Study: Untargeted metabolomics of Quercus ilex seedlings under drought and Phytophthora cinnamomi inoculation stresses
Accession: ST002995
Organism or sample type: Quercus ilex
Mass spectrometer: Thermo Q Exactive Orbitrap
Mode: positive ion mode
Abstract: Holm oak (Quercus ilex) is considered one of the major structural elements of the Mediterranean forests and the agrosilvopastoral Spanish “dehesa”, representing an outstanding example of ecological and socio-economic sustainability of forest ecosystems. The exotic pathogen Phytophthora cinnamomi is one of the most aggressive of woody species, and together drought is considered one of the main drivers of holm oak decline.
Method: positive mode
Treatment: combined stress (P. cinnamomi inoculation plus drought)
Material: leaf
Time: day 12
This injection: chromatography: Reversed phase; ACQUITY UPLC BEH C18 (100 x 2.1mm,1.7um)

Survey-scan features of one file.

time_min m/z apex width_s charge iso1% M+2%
4.32 223.0937 2.2e6 3 - - -
4.32 185.1164 2.2e6 6 - - -
4.32 453.1362 2.1e6 3 1 23 -
4.32 439.1218 1.7e6 4 - - -
4.32 265.1407 1.7e6 3 - - -
4.32 391.1571 1.4e6 4 - - -
4.32 267.1564 1.1e6 5 - - -
4.32 305.1015 9.5e5 3 - - -
4.32 493.1677 7.9e5 3 - - -
4.33 335.1332 4.9e6 5 1 15 -
4.33 145.0857 4.1e6 4 - - -
4.33 199.0599 3.9e6 3 - - -
4.33 349.1489 3.6e6 3 1 16 -
4.33 195.0988 1.6e6 3 - - -
4.33 129.0908 1.6e6 3 - - -
4.33 191.0911 1.5e6 5 - - -
4.33 391.0996 1.4e6 5 - - -
4.33 213.0756 1.1e6 3 - - -
4.33 257.0805 1.0e6 6 - - -
4.33 155.0701 8.4e5 3 - - -
4.33 135.0438 8.1e5 4 - - -
4.35 219.1013 1.9e6 3 - - -
4.35 565.1885 1.9e6 3 - - -
4.35 363.1435 1.4e6 3 - - -
4.35 441.1364 1.2e6 4 - - -
4.36 289.0704 5.4e6 4 1 15 -
4.36 134.9963 4.3e6 3 - - -
4.36 199.0963 3.2e6 3 - - -
4.36 197.0807 2.3e6 4 - - -
4.36 489.1936 2.1e6 3 - - -
4.36 473.1048 1.5e6 3 - - -
4.36 181.0858 1.4e6 7 - - -
4.36 105.0333 1.3e6 4 - - -
4.36 380.2151 1.2e6 3 - - -
4.36 271.0598 1.2e6 3 - - -
4.37 398.2016 8.3e6 5 1 18 -
4.37 457.1910 6.7e6 3 1 20 -
4.37 474.2176 6.6e6 3 1 20 -
4.37 209.1146 5.8e6 10 1 11 -
4.37 222.0758 5.5e6 3 - - -
4.37 439.1804 2.8e6 3 - - -
4.37 406.1103 2.7e6 3 - - -
4.37 471.0189 2.7e6 4 1 25 -
4.37 179.0700 2.6e6 7 1 11 -
4.37 219.1224 2.5e6 3 - - -
4.37 395.0944 2.0e6 3 - - -
4.37 248.0726 2.0e6 3 - - -
4.37 151.1115 2.0e6 8 1 10 -
4.37 405.1361 1.3e6 3 - - -
4.37 390.1390 9.1e5 3 - - -
4.37 213.1121 8.5e5 4 - - -
4.39 511.1780 6.0e6 3 1 22 -
4.39 506.2227 2.6e6 2 - - -
4.39 444.2070 9.3e5 4 - - -
4.39 325.0889 8.0e5 3 - - -
4.40 163.0751 4.9e6 4 1 10 -
4.40 227.1250 4.7e6 3 - - -
4.40 171.0988 3.4e6 3 - - -
4.40 347.1310 3.1e6 3 - - -
4.40 187.1326 2.3e6 3 - - -
4.40 349.1830 2.3e6 4 - - -
4.40 344.2275 2.2e6 4 - - -
4.40 153.1272 1.8e6 5 - - -
4.40 342.1755 1.5e6 3 - - -
4.40 127.0752 1.4e6 5 - - -
4.40 193.1222 9.9e5 4 - - -
4.40 327.2010 9.3e5 4 - - -
4.40 205.1221 9.2e5 4 - - -
4.40 339.1072 8.9e5 3 - - -
4.40 223.1326 8.7e5 4 - - -
4.42 153.0544 5.5e6 4 1 8 -
4.42 203.0676 5.1e6 4 - - -
4.42 201.0520 4.7e6 3 - - -
4.42 371.1671 3.4e6 3 1 17 -
4.42 165.0908 1.2e6 8 - - -
4.42 257.1380 1.0e6 4 - - -
4.43 521.1835 7.8e6 4 1 19 -
4.43 134.9963 4.3e6 14 - - -
4.43 441.1726 3.0e6 4 1 21 -
4.43 470.3695 2.9e6 3 - - -
4.43 102.9701 1.5e6 125 - - -
4.43 231.1125 1.1e6 3 - - -
4.43 499.2015 1.0e6 4 - - -
4.44 249.0731 8.3e6 3 - - -
4.44 223.0938 5.3e6 4 1 10 -
4.44 169.0857 3.8e6 3 - - -
4.44 322.1734 2.7e6 3 - - -
4.44 129.0908 2.3e6 5 - - -
4.44 201.1120 2.2e6 3 - - -
4.44 195.0999 1.8e6 8 - - -
4.44 493.2250 1.1e6 3 - - -
4.44 149.0959 8.0e5 5 - - -
4.46 385.1464 2.7e6 3 - - -
4.46 309.1417 2.1e6 2 - - -
4.46 265.1407 1.4e6 4 - - -
4.46 593.2012 1.3e6 3 - - -
4.46 300.1915 1.2e6 3 - - -
4.46 345.1540 8.6e5 4 - - -
4.47 137.0596 4.8e6 5 1 9 -
4.47 225.1094 3.3e6 4 - - -
4.47 329.1209 3.0e6 5 1 14 -
4.47 289.1279 2.5e6 3 - - -
4.47 307.1384 2.3e6 3 - - -
4.47 323.1098 2.0e6 3 - - -
4.47 233.0781 1.8e6 3 - - -
4.47 175.0751 1.5e6 3 - - -
4.47 263.0887 1.2e6 4 - - -
4.47 107.0490 1.2e6 4 - - -
4.47 301.1279 1.1e6 3 - - -
4.47 211.0957 1.1e6 8 - - -
4.47 251.0891 1.0e6 4 - - -
4.47 133.0646 9.6e5 5 - - -
4.47 258.1333 9.6e5 4 - - -
4.47 419.1521 8.9e5 7 - - -
4.49 147.0438 4.5e6 4 1 9 -
4.49 169.1220 2.6e6 6 1 10 -
4.49 171.1014 2.4e6 4 - - -
4.49 339.1071 2.2e6 4 - - -
4.49 408.1284 1.8e6 3 - - -
4.49 361.0894 1.6e6 3 - - -
4.49 237.1092 1.2e6 3 - - -
4.49 499.1780 1.1e6 5 - - -
4.49 477.1725 1.0e6 5 - - -
4.49 438.1025 9.9e5 3 - - -
4.50 425.1412 5.2e6 3 1 20 -
4.50 187.1326 3.0e6 4 - - -
4.50 503.2092 2.9e6 4 1 20 -
4.50 420.1860 2.8e6 3 - - -
4.50 379.1359 2.2e6 3 - - -
4.50 293.1468 1.8e6 6 1 15 -
4.50 325.1730 1.5e6 5 - - -
4.50 271.1649 1.4e6 5 - - -
4.50 491.1518 8.1e5 6 - - -
4.51 193.0858 3.7e6 5 1 11 -
4.51 411.1257 3.5e6 3 - - -
4.51 374.1802 2.4e6 3 - - -
4.51 467.1517 2.1e6 4 1 19 -
4.51 515.1866 1.9e6 3 - - -
4.51 169.0493 1.9e6 4 - - -
4.51 391.1382 1.9e6 7 1 22 -
4.51 547.1415 1.7e6 3 - - -
4.51 121.0646 1.3e6 4 - - -
4.51 382.0340 1.1e6 3 - - -
4.51 431.1520 1.1e6 3 - - -
4.51 167.0676 1.0e6 3 - - -
4.51 507.1679 9.8e5 5 - - -
4.51 171.1377 9.8e5 4 - - -
4.51 267.0860 8.7e5 3 - - -
4.51 374.1600 8.3e5 4 - - -
4.53 371.1669 3.1e6 5 1 19 -
4.53 211.1302 2.0e6 4 - - -
4.53 209.0442 1.2e6 4 - - -
4.53 427.1933 1.1e6 3 - - -
4.53 432.1281 1.0e6 3 - - -
4.54 545.1987 2.2e6 2 - - -
4.54 405.1362 1.5e6 4 - - -
4.54 387.1620 1.2e6 6 - - -
4.54 373.1829 1.0e6 4 - - -
4.54 215.1260 9.7e5 7 - - -
4.55 370.1704 8.3e6 3 - - -
4.55 605.2196 7.1e6 3 1 27 7
4.55 335.1332 5.8e6 4 1 17 -
4.55 600.2643 4.5e6 3 1 33 -
4.55 145.0857 4.1e6 4 - - -
4.55 349.1489 3.8e6 3 - - -
4.55 267.1223 2.8e6 3 - - -
4.55 398.2015 2.7e6 3 - - -
4.55 191.0911 1.6e6 4 - - -
4.55 565.1884 1.3e6 3 - - -
4.55 363.1433 1.3e6 4 - - -
4.55 213.0755 8.2e5 4 - - -
4.57 471.2067 7.2e6 4 1 23 6
4.57 217.0381 3.6e6 4 1 8 -
4.57 249.0643 3.2e6 4 1 9 -
4.57 189.1271 2.9e6 3 - - -
4.57 409.1827 2.7e6 3 - - -
4.57 264.0288 2.1e6 4 - - -
4.57 408.1284 1.6e6 5 - - -
4.57 250.0495 1.5e6 4 - - -
4.57 225.0755 1.5e6 3 - - -
4.57 235.0486 1.2e6 4 - - -
4.57 271.1168 9.6e5 4 - - -
4.57 389.1777 9.4e5 6 - - -
4.57 183.0651 8.8e5 3 - - -
4.57 431.1308 8.4e5 6 - - -
4.58 155.0676 4.0e6 4 - - -
4.58 521.1834 3.8e6 4 1 23 -
4.58 207.0988 2.2e6 3 - - -
4.58 185.1170 2.1e6 4 - - -
4.58 255.0803 1.3e6 3 - - -
4.58 139.1116 1.3e6 4 - - -
4.58 488.2331 8.3e5 4 - - -
4.60 129.0908 1.2e6 4 - - -
4.60 120.9660 9.5e5 93 - - -
4.61 289.0703 3.3e6 3 1 15 -
4.61 449.1624 2.9e6 4 - - -
4.61 362.2410 2.1e6 3 - - -
4.61 340.2591 1.6e6 3 - - -
4.61 234.2061 1.2e6 3 - - -
4.62 187.1327 7.0e6 4 1 10 -
